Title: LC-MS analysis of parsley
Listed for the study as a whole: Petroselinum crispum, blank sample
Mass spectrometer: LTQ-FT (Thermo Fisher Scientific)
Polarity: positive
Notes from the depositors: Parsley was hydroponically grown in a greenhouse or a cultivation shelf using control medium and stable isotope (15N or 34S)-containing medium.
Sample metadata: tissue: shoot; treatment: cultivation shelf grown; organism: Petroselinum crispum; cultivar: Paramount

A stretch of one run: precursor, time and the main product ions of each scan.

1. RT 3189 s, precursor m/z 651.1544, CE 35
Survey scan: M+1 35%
MZ | Int.
----- | -----
271.078 | 100
433.197 | 6
519.147 | 59
565.159 | 5

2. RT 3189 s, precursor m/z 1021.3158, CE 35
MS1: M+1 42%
MZ | Int.
----- | -----
519.220 | 38
709.352 | 4
727.215 | 6
813.254 | 8
939.326 | 20
957.335 | 24
975.208 | 100

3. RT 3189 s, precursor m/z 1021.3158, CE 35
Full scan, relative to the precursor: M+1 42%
MZ | Int.
----- | -----
519.167 | 38
727.314 | 5
813.229 | 9
939.267 | 22
957.269 | 24
975.170 | 100

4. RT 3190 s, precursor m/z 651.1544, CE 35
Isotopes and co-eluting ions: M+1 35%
MZ | Int.
----- | -----
271.074 | 100
272.080 | 16
433.182 | 5
519.192 | 63
520.259 | 15
565.160 | 6

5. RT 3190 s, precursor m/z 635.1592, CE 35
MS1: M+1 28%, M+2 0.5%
MZ | Int.
----- | -----
255.073 | 100
417.134 | 7
503.139 | 93

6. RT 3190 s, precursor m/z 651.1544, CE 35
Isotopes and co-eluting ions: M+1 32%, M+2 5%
MZ | Int.
----- | -----
271.163 | 100
433.217 | 6
519.140 | 61
565.140 | 5

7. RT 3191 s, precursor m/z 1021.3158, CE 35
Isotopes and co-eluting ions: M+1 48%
MZ | Int.
----- | -----
519.243 | 42
691.252 | 6
727.197 | 7
813.181 | 10
921.418 | 5
939.241 | 23
957.275 | 26
975.244 | 100

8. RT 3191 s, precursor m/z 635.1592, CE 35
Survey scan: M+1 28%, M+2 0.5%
MZ | Int.
----- | -----
255.064 | 100
256.134 | 14
417.066 | 5
503.173 | 96
504.220 | 16

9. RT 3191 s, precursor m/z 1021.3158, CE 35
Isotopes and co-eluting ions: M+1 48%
MZ | Int.
----- | -----
519.190 | 37
727.224 | 5
813.230 | 9
939.288 | 21
957.308 | 23
975.200 | 100

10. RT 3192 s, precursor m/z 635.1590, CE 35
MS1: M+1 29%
MZ | Int.
----- | -----
255.079 | 100
417.184 | 5
503.217 | 87
549.136 | 5

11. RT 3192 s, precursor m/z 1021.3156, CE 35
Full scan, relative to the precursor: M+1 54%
MZ | Int.
----- | -----
519.175 | 35
561.159 | 4
691.349 | 5
727.244 | 7
813.113 | 9
890.058 | 4
939.238 | 23
957.299 | 23
975.200 | 100

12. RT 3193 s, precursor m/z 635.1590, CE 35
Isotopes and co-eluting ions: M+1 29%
MZ | Int.
----- | -----
255.030 | 100
256.159 | 14
417.077 | 4
503.147 | 88
504.215 | 20
549.100 | 5

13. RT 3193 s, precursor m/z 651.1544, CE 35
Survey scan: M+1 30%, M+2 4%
MZ | Int.
----- | -----
271.104 | 100
272.137 | 13
433.075 | 4
519.133 | 61
520.251 | 13
565.152 | 6

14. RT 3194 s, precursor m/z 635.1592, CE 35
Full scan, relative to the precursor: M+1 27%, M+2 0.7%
MZ | Int.
----- | -----
255.070 | 100
417.116 | 6
503.188 | 89
549.118 | 4

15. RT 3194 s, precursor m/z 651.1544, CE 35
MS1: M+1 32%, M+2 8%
MZ | Int.
----- | -----
271.098 | 100
433.092 | 5
519.143 | 55
565.192 | 5

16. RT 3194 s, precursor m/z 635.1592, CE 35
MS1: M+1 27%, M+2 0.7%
MZ | Int.
----- | -----
255.071 | 100
256.148 | 15
417.093 | 4
503.155 | 96
504.230 | 22
549.153 | 5

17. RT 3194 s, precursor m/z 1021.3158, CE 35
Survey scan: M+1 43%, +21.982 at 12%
MZ | Int.
----- | -----
519.079 | 36
561.036 | 4
727.162 | 6
813.325 | 8
890.058 | 7
921.197 | 5
939.290 | 22
957.230 | 24
975.280 | 100

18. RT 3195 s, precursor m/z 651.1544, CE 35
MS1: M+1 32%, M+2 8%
MZ | Int.
----- | -----
271.109 | 100
272.168 | 12
433.135 | 4
519.171 | 59
520.232 | 13
565.080 | 6

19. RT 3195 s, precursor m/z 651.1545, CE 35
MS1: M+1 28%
MZ | Int.
----- | -----
271.076 | 100
433.195 | 5
519.133 | 62
565.222 | 6

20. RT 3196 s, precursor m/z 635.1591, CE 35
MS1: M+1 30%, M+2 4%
MZ | Int.
----- | -----
255.045 | 100
256.119 | 13
417.174 | 5
503.149 | 98
504.146 | 20
549.141 | 5

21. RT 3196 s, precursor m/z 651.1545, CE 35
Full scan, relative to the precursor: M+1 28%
MZ | Int.
----- | -----
271.090 | 100
272.095 | 12
433.121 | 4
519.154 | 62
520.243 | 14
565.092 | 5

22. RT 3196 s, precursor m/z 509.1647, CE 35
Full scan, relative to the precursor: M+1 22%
MZ | Int.
----- | -----
189.055 | 5
243.167 | 86
261.112 | 100
463.335 | 40
465.255 | 8
472.467 | 8
473.172 | 46
490.591 | 40
491.261 | 69

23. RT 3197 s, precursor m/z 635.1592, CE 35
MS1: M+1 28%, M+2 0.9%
MZ | Int.
----- | -----
255.098 | 100
417.188 | 5
503.259 | 85
549.148 | 4

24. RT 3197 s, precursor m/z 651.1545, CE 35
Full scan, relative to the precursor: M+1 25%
MZ | Int.
----- | -----
271.073 | 100
433.179 | 5
519.175 | 59
565.177 | 6

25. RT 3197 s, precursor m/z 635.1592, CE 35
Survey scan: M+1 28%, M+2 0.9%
MZ | Int.
----- | -----
255.065 | 100
256.100 | 13
417.109 | 5
503.161 | 94
504.169 | 19
549.101 | 4

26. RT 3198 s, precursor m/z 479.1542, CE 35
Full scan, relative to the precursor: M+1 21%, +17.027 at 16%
MZ | Int.
----- | -----
174.993 | 14
231.097 | 100
289.061 | 6
317.111 | 17
331.288 | 61
347.169 | 70
434.243 | 20
435.323 | 19
442.941 | 14
448.255 | 13
449.085 | 82
460.436 | 18
461.243 | 31
470.340 | 4

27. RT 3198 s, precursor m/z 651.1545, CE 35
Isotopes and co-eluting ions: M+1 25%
MZ | Int.
----- | -----
271.086 | 100
272.052 | 14
433.081 | 5
519.105 | 65
520.170 | 14
565.112 | 6

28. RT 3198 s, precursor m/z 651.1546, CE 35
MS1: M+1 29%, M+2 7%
MZ | Int.
----- | -----
271.079 | 100
433.152 | 5
519.224 | 61
565.101 | 6

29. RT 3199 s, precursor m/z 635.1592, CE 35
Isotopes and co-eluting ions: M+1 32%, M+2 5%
MZ | Int.
----- | -----
255.061 | 100
417.160 | 5
503.238 | 89

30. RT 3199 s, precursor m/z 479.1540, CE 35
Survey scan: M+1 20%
MZ | Int.
----- | -----
175.124 | 10
231.184 | 95
288.205 | 4
313.107 | 5
317.110 | 20
321.174 | 4
331.232 | 61
347.219 | 58
375.120 | 5
434.302 | 6
435.371 | 9
443.213 | 10
448.153 | 23
449.094 | 100
460.439 | 17
461.281 | 28

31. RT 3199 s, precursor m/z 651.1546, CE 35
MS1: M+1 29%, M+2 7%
MZ | Int.
----- | -----
271.086 | 100
272.139 | 13
433.134 | 4
519.147 | 60
520.233 | 16
565.109 | 6

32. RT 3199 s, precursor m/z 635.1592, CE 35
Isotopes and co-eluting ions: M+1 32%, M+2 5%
MZ | Int.
----- | -----
255.040 | 100
256.188 | 14
417.017 | 4
503.161 | 91
504.271 | 20
549.097 | 4

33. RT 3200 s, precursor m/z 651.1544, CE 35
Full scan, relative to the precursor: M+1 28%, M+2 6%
MZ | Int.
----- | -----
271.081 | 100
433.161 | 6
519.226 | 62
565.061 | 6

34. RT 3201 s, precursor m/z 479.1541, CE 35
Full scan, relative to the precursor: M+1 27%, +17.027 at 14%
MZ | Int.
----- | -----
175.053 | 12
231.065 | 100
317.343 | 5
331.292 | 44
347.072 | 51
434.268 | 12
435.400 | 7
443.242 | 7
448.400 | 20
449.195 | 56
460.397 | 10
461.258 | 25

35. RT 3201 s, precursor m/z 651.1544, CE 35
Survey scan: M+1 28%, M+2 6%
MZ | Int.
----- | -----
271.095 | 100
272.087 | 14
519.130 | 58
520.198 | 13
565.147 | 5

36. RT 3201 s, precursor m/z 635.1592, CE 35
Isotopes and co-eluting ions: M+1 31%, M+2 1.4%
MZ | Int.
----- | -----
255.004 | 100
256.169 | 15
301.117 | 5
417.205 | 5
503.148 | 86
504.212 | 21
549.136 | 6

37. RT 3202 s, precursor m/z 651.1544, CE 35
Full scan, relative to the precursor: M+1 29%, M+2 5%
MZ | Int.
----- | -----
271.053 | 100
433.142 | 5
519.151 | 55
565.260 | 5

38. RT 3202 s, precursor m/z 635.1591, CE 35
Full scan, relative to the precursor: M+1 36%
MZ | Int.
----- | -----
255.124 | 100
301.202 | 6
503.113 | 87
549.156 | 6

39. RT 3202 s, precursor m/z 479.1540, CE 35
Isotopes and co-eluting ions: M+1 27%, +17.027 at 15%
MZ | Int.
----- | -----
175.021 | 16
231.145 | 100
317.242 | 5
331.242 | 39
346.063 | 4
347.133 | 37
375.283 | 8
392.854 | 5
434.399 | 12
435.247 | 11
443.263 | 12
448.011 | 16
449.138 | 86
450.373 | 5
460.377 | 18
461.344 | 33

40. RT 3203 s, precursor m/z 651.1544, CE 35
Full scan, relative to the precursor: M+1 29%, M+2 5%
MZ | Int.
----- | -----
271.058 | 100
272.103 | 13
433.207 | 5
519.164 | 59
520.253 | 13
565.174 | 6

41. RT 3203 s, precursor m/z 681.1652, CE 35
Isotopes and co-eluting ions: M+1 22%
MZ | Int.
----- | -----
286.129 | 9
301.105 | 100
463.096 | 6
505.226 | 6
549.218 | 56
595.183 | 8

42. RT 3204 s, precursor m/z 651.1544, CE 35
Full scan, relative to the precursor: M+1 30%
MZ | Int.
----- | -----
271.091 | 100
433.145 | 4
519.145 | 60
565.071 | 5

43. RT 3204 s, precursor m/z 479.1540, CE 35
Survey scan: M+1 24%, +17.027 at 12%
MZ | Int.
----- | -----
175.023 | 11
231.162 | 100
317.092 | 8
331.194 | 33
339.186 | 7
347.188 | 33
417.077 | 4
435.338 | 11
443.145 | 8
448.970 | 66
460.326 | 9
461.202 | 23

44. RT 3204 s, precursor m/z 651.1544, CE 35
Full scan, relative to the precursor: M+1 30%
MZ | Int.
----- | -----
271.098 | 100
272.088 | 15
433.099 | 5
519.189 | 64
520.285 | 13
565.085 | 6

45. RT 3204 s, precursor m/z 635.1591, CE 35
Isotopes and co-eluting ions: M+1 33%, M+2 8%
MZ | Int.
----- | -----
255.057 | 100
301.109 | 13
417.120 | 5
503.225 | 92
549.110 | 6
616.334 | 7
617.323 | 5

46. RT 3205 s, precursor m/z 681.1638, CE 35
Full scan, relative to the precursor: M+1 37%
MZ | Int.
----- | -----
286.192 | 9
301.151 | 100
463.116 | 6
549.144 | 48
595.156 | 7

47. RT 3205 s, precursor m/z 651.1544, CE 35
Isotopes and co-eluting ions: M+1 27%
MZ | Int.
----- | -----
271.101 | 100
433.208 | 5
475.231 | 4
519.166 | 57
565.152 | 6

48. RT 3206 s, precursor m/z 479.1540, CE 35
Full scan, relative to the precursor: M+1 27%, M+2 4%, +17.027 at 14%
MZ | Int.
----- | -----
175.040 | 13
231.140 | 100
321.220 | 4
331.245 | 30
339.030 | 8
347.076 | 36
375.145 | 5
417.169 | 5
433.184 | 7
434.313 | 8
435.257 | 12
442.928 | 7
448.495 | 8
449.202 | 52
460.538 | 19
461.263 | 34

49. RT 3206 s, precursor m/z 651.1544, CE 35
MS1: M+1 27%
MZ | Int.
----- | -----
271.080 | 100
272.069 | 14
433.071 | 4
519.136 | 57
520.149 | 13
565.185 | 6

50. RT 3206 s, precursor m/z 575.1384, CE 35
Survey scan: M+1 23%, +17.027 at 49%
MZ | Int.
----- | -----
326.376 | 10
327.342 | 13
379.258 | 12
397.318 | 11
411.284 | 42
413.309 | 24
436.321 | 12
459.415 | 10
493.328 | 15
512.300 | 12
517.412 | 13
518.629 | 13
521.335 | 12
529.298 | 13
530.305 | 11
531.436 | 18
533.541 | 24
539.172 | 34
543.284 | 12
547.533 | 19
548.623 | 12
552.418 | 18
553.323 | 15
556.262 | 100
557.293 | 65
559.131 | 17
565.190 | 22
566.573 | 12

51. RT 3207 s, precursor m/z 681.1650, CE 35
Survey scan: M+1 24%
MZ | Int.
----- | -----
286.170 | 10
301.136 | 100
463.206 | 6
505.290 | 5
549.191 | 50
595.092 | 8
